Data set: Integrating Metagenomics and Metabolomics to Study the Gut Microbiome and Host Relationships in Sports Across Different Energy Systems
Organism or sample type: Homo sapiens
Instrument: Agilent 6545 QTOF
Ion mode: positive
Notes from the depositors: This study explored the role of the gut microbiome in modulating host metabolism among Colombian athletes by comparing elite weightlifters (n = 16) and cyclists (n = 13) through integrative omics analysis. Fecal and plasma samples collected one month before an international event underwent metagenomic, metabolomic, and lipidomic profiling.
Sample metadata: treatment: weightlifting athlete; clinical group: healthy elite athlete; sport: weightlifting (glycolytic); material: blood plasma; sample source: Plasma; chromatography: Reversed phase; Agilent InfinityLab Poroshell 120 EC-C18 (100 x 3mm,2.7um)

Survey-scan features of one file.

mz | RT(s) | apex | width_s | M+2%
103.940 | 18 | 1.4e3 | 15 | -
79.006 | 19 | 1.2e3 | 24 | -
72.946 | 21 | 2.9e3 | 18 | -
156.974 | 29 | 1.7e3 | 11 | -
68.999 | 32 | 7.8e3 | 3 | -
112.922 | 32 | 7.7e3 | 3 | -
69.996 | 32 | 6.3e3 | 3 | -
60.995 | 32 | 3.0e3 | 3 | -
110.071 | 33 | 6.8e3 | 3 | -
959.967 | 33 | 6.3e3 | 4 | -
834.752 | 34 | 2.1e3 | 4 | -
207.014 | 35 | 7.4e3 | 4 | -
296.066 | 35 | 6.7e3 | 3 | -
82.945 | 35 | 3.6e3 | 3 | -
114.915 | 35 | 2.7e3 | 6 | -
137.070 | 36 | 2.4e3 | 3 | -
175.119 | 36 | 2.2e3 | 7 | -
390.990 | 37 | 7.3e3 | 4 | -
164.930 | 37 | 3.4e3 | 4 | -
255.033 | 37 | 2.4e3 | 3 | -
85.028 | 38 | 8.2e3 | 4 | -
146.118 | 38 | 6.5e3 | 4 | -
981.182 | 38 | 6.0e3 | 3 | -
145.049 | 38 | 5.9e3 | 4 | -
369.009 | 38 | 5.6e3 | 4 | -
959.198 | 38 | 5.0e3 | 3 | -
389.973 | 38 | 3.3e3 | 4 | -
258.110 | 38 | 2.4e3 | 4 | -
138.053 | 38 | 1.9e3 | 3 | -
682.064 | 39 | 5.6e3 | 5 | -
990.128 | 39 | 4.6e3 | 4 | -
485.358 | 39 | 4.3e3 | 4 | -
142.086 | 39 | 3.4e3 | 4 | -
135.044 | 39 | 3.4e3 | 4 | -
130.050 | 39 | 3.3e3 | 13 | -
698.037 | 39 | 3.2e3 | 4 | -
367.992 | 39 | 2.9e3 | 4 | -
152.009 | 39 | 2.3e3 | 3 | -
143.082 | 39 | 2.0e3 | 20 | -
225.085 | 39 | 1.7e3 | 6 | -
